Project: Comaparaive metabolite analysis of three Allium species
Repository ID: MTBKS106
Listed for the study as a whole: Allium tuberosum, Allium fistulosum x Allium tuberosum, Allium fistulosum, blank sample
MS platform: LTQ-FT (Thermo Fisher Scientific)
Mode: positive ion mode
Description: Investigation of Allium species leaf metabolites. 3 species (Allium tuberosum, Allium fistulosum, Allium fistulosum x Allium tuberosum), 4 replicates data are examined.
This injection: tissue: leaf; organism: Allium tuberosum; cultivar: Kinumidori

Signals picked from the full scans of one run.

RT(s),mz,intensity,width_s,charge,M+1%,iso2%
3043,733.560,1.5e4,17,-,-,-
3044,519.141,9.4e4,426,-,-,-
3044,381.037,4.6e4,32,-,-,-
3044,541.284,2.0e4,37,-,-,-
3044,779.234,1.8e4,12,-,-,-
3044,1254.547,1.8e4,23,-,-,-
3044,614.487,1.7e4,29,-,-,-
3046,813.376,1.9e4,40,-,-,-
3047,378.029,5.1e4,60,-,-,-
3047,1124.726,2.1e4,31,-,-,-
3047,631.193,2.0e4,14,-,-,-
3047,725.143,1.5e4,12,-,-,-
3047,540.606,1.5e4,22,-,-,-
3049,594.159,1.9e4,33,-,-,-
3049,519.133,1.7e4,39,-,-,-
3050,378.040,5.8e4,11,-,-,-
3050,613.168,3.7e4,296,-,-,-
3052,1141.667,8.6e4,384,-,-,-
3052,778.233,3.4e4,68,-,-,-
3052,757.545,2.5e4,24,-,-,-
3052,773.524,1.6e4,11,-,-,-
3052,553.263,1.4e4,13,-,-,-
3054,1093.245,1.6e4,13,-,-,-
3054,1146.336,1.6e4,14,-,-,-
3055,607.267,2.8e4,42,-,-,-
3057,555.168,1.4e4,34,-,-,-
3058,1165.649,3.4e4,33,-,-,-
3058,1087.493,2.4e4,19,-,-,-
3058,927.275,1.5e4,8,-,-,-
3060,309.998,4.4e4,19,-,-,-
3060,540.940,1.6e4,76,-,-,-
3062,756.542,3.3e4,44,-,-,-
3062,521.138,2.6e4,81,-,-,-
3062,1085.495,2.6e4,23,-,-,-
3062,628.185,2.5e4,70,-,-,-
3062,962.616,1.8e4,10,-,-,-
3062,1075.314,1.5e4,25,-,-,-
3062,890.239,1.5e4,18,-,-,-
3063,235.183,1.1e5,7,-,-,-
3063,1318.742,9.0e4,22,1,56,-
3063,691.430,4.9e4,22,1,48,-
3063,1164.648,3.7e4,22,2,129,-
3063,336.327,3.5e4,10,-,-,-
3063,726.467,3.3e4,22,-,-,-
3063,537.160,2.4e4,86,-,-,-
3063,726.497,2.3e4,26,-,-,-
3063,1166.152,2.2e4,22,-,-,-
3063,733.476,1.5e4,15,-,-,-
3065,731.437,8.2e4,27,1,52,19
3065,740.498,5.2e4,20,1,43,-
3065,374.204,4.6e4,22,-,-,-
3065,529.391,4.0e4,19,-,-,-
3065,1086.488,3.8e4,22,-,-,-
3065,1381.889,2.0e4,10,-,-,-
3065,1465.014,1.5e4,8,1,98,92
3067,728.429,5.8e4,19,2,65,-
3067,583.417,5.4e4,13,1,42,-
3067,779.509,3.3e4,23,-,-,-
3067,793.526,2.4e4,20,-,-,-
3067,611.159,2.3e4,7,-,-,-
3067,1132.748,2.0e4,28,1,68,-
3067,943.632,1.7e4,15,-,-,-
3068,1317.739,1.1e5,25,-,-,-
3068,747.412,8.6e4,28,1,41,-
3068,1084.492,4.3e4,25,-,-,-
3068,709.456,3.0e4,14,-,-,-
3068,732.472,2.6e4,20,-,-,-
3068,727.469,1.7e4,17,-,-,-
3070,1083.159,2.4e4,14,-,-,-
3072,1123.720,3.3e4,35,-,-,-
3072,600.415,2.8e4,25,-,-,-
3072,1086.332,1.8e4,43,-,-,-
3072,577.105,1.5e4,25,-,-,-
3072,615.395,1.4e4,25,-,-,-
3074,309.998,4.2e4,22,-,-,-
3074,628.185,2.4e4,34,-,-,-
3074,599.401,1.7e4,17,-,-,-
3075,615.407,7.3e4,25,1,39,28
3075,469.355,6.2e4,174,-,-,-
3075,738.483,2.0e4,11,-,-,-
3075,756.530,1.7e4,18,-,-,-
3075,853.255,1.5e4,13,-,-,-
3075,889.240,1.5e4,12,-,-,-
3077,601.428,8.7e4,15,1,50,-
3077,618.424,6.2e4,15,-,-,-
3077,381.037,4.8e4,46,-,-,-
3077,721.456,4.4e4,18,-,-,-
3077,633.418,1.7e4,29,-,-,-
3078,1119.637,2.2e4,10,-,-,-
3078,601.414,1.7e4,24,-,-,-
3078,731.421,1.5e4,20,-,-,-
3080,702.540,1.4e4,23,-,-,-
3083,810.382,2.2e4,30,-,-,-
3083,266.233,1.5e4,34,-,-,-
3085,610.296,3.9e4,25,-,-,-
3085,1140.625,3.6e4,122,-,-,-
3085,1364.839,2.5e4,39,1,69,-
3085,1147.332,1.9e4,16,-,-,-
3087,810.438,2.7e4,26,-,-,-
3087,756.573,1.8e4,21,-,-,-
3088,667.180,8.3e4,373,-,-,-
3088,702.231,1.7e4,29,-,-,-
3090,693.235,8.3e4,10,1,33,-
3090,655.279,5.1e4,10,-,-,-
3090,677.261,3.8e4,10,-,-,-
3091,379.039,1.1e5,17,-,-,-
3093,999.296,2.5e4,37,-,-,-
3095,760.579,3.2e4,64,-,-,-
3095,371.102,2.8e4,21,-,-,-
3096,378.029,4.5e4,22,-,-,-
3096,668.179,3.6e4,253,-,-,-
3096,1120.139,1.8e4,29,-,-,-
3096,759.559,1.6e4,33,-,-,-
3096,617.410,1.5e4,10,-,-,-
3098,951.574,3.0e4,19,-,-,-
3098,1368.861,1.6e4,24,-,-,-
3099,1139.622,6.0e4,253,-,-,-
3099,378.040,5.9e4,50,-,-,-
3099,741.199,5.4e4,307,1,56,-
3099,1366.854,4.1e4,43,-,-,-
3099,612.292,1.6e4,74,-,-,-
3099,280.249,1.6e4,24,-,-,-
3099,968.601,1.6e4,19,-,-,-
3099,817.215,1.5e4,18,-,-,-
3101,308.001,5.7e4,70,-,-,-
3101,554.169,3.6e4,168,-,-,-
3101,669.176,3.1e4,124,-,-,-
3101,815.218,2.4e4,129,-,-,-
3101,555.185,2.3e4,26,-,-,-
3101,810.872,1.8e4,50,-,-,-
3103,628.185,2.6e4,58,-,-,-
3103,610.307,1.9e4,89,-,-,-
3104,614.487,2.0e4,37,-,-,-
3106,309.998,4.2e4,21,-,-,-
3107,611.289,7.4e4,375,-,-,-
3107,553.264,2.5e4,51,-,-,-
3107,311.995,2.0e4,39,-,-,-
3109,703.216,7.9e4,276,-,-,-
3109,555.177,7.5e4,365,-,-,-
3109,556.175,6.5e4,373,-,-,-
3109,810.904,5.1e4,86,-,-,-
3109,1367.858,3.3e4,48,-,-,-
3109,758.589,3.0e4,13,-,-,-
3109,792.447,1.9e4,27,-,-,-
3109,651.123,1.5e4,22,-,-,-
3111,537.143,3.5e4,77,-,-,-
3111,1119.736,1.7e4,29,-,-,-
3112,782.591,1.9e4,10,-,-,-
3112,642.201,1.5e4,29,-,-,-
3114,778.233,3.7e4,108,-,-,-
3114,810.439,2.2e4,35,2,97,-
3114,569.193,1.6e4,72,-,-,-
3115,811.406,3.1e4,58,-,-,-
3115,1253.542,2.6e4,71,-,-,-
3115,1189.708,2.4e4,19,-,-,-
3118,575.108,4.3e4,145,1,43,41
3120,610.275,7.4e4,388,1,21,-
3120,743.196,2.0e4,81,-,-,-
3120,570.460,1.7e4,32,-,-,-
3122,1124.726,2.9e4,18,-,-,-
3122,1189.209,1.7e4,26,-,-,-
3123,1123.649,8.5e4,150,-,-,-
3123,568.194,5.4e4,116,-,-,-
3123,718.230,3.2e4,93,-,-,-
3123,702.202,2.7e4,83,-,-,-
3123,705.213,2.2e4,34,-,-,-
3123,1254.545,2.2e4,51,-,-,-
3123,609.239,2.0e4,66,-,-,-
3123,758.589,1.9e4,15,-,-,-
3123,377.047,1.7e4,21,-,-,-
3125,852.254,2.5e4,117,-,-,-
3125,818.419,1.9e4,29,-,-,-
3127,390.278,1.7e4,11,-,-,-
3127,776.220,1.4e4,62,-,-,-
3128,960.602,8.1e4,14,1,56,16
3128,352.322,2.3e4,15,-,-,-
3130,374.304,2.6e4,11,-,-,-
3130,1000.294,1.6e4,90,-,-,-
3131,798.167,3.3e4,65,-,-,-
3131,1242.285,1.5e4,18,-,-,-
3133,600.422,2.0e4,15,1,52,-
3133,630.204,1.7e4,99,-,-,-
3133,576.107,1.5e4,45,-,-,-
3135,401.285,8.6e4,6,1,27,-
3135,945.207,5.1e4,63,1,78,-
3135,873.184,3.2e4,57,1,63,-
3136,797.167,6.2e4,74,-,-,-
3136,871.187,5.5e4,69,-,-,-
3136,617.423,5.3e4,32,-,-,-
3136,1093.246,4.6e4,58,-,-,-
3136,723.147,3.9e4,97,1,46,-
3136,1020.227,3.3e4,56,-,-,-
3136,1097.244,1.8e4,11,-,-,-
3136,702.233,1.6e4,15,-,-,-
3138,813.377,5.6e4,47,-,-,-
3138,419.296,3.2e4,11,-,-,-
3138,1161.353,1.9e4,52,-,-,-
3138,1078.272,1.5e4,26,-,-,-
3139,704.214,5.9e4,252,-,-,-
3139,1146.337,2.0e4,42,-,-,-
